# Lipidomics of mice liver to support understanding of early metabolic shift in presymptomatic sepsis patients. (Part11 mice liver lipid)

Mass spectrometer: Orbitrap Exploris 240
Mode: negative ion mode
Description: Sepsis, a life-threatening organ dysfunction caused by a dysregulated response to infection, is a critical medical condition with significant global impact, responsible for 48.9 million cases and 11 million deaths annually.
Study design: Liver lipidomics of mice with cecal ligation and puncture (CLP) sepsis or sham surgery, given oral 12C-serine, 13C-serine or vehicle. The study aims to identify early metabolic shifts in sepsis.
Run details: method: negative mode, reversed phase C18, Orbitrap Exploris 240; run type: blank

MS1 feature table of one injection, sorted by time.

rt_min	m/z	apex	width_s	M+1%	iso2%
21.56	300.841	3.0e4	13	-	-
21.56	357.925	3.0e4	8	-	-
21.57	502.138	2.8e4	14	-	-
21.57	636.811	2.8e4	7	-	-
21.57	269.933	2.7e4	9	-	-
21.58	707.764	3.1e4	5	-	-
21.58	487.883	3.1e4	22	-	-
21.58	848.689	2.7e4	22	-	-
21.60	341.913	2.8e4	11	-	-
21.60	892.732	2.7e4	8	-	-
21.60	339.916	2.7e4	37	-	-
21.61	988.665	3.0e4	13	-	-
21.62	388.874	3.4e4	11	-	-
21.62	551.800	3.3e4	23	-	-
21.62	344.865	2.7e4	7	-	-
21.63	603.809	3.0e4	8	-	-
21.64	634.819	3.8e4	18	-	-
21.64	336.931	2.8e4	11	-	-
21.65	972.692	4.2e4	28	-	-
21.65	898.748	3.3e4	12	-	-
21.65	401.882	2.6e4	6	-	-
21.66	774.686	3.3e4	12	-	-
21.66	612.767	2.6e4	5	-	-
21.67	429.877	3.1e4	13	-	-
21.67	368.890	2.7e4	7	-	-
21.67	482.810	2.7e4	7	-	-
21.69	241.946	4.1e4	7	-	-
21.69	550.797	4.0e4	10	-	-
21.69	420.840	3.7e4	7	-	-
21.69	349.944	3.2e4	37	-	-
21.69	352.854	3.0e4	4	-	-
21.69	330.878	2.8e4	10	-	-
21.70	764.721	4.1e4	17	-	-
21.70	687.774	3.0e4	7	-	-
21.70	376.910	2.8e4	10	-	-
21.71	724.735	3.2e4	5	-	-
21.71	606.811	3.0e4	22	-	-
21.72	650.746	4.7e4	41	-	-
21.72	256.964	3.1e4	15	-	-
21.72	910.720	2.5e4	5	-	-
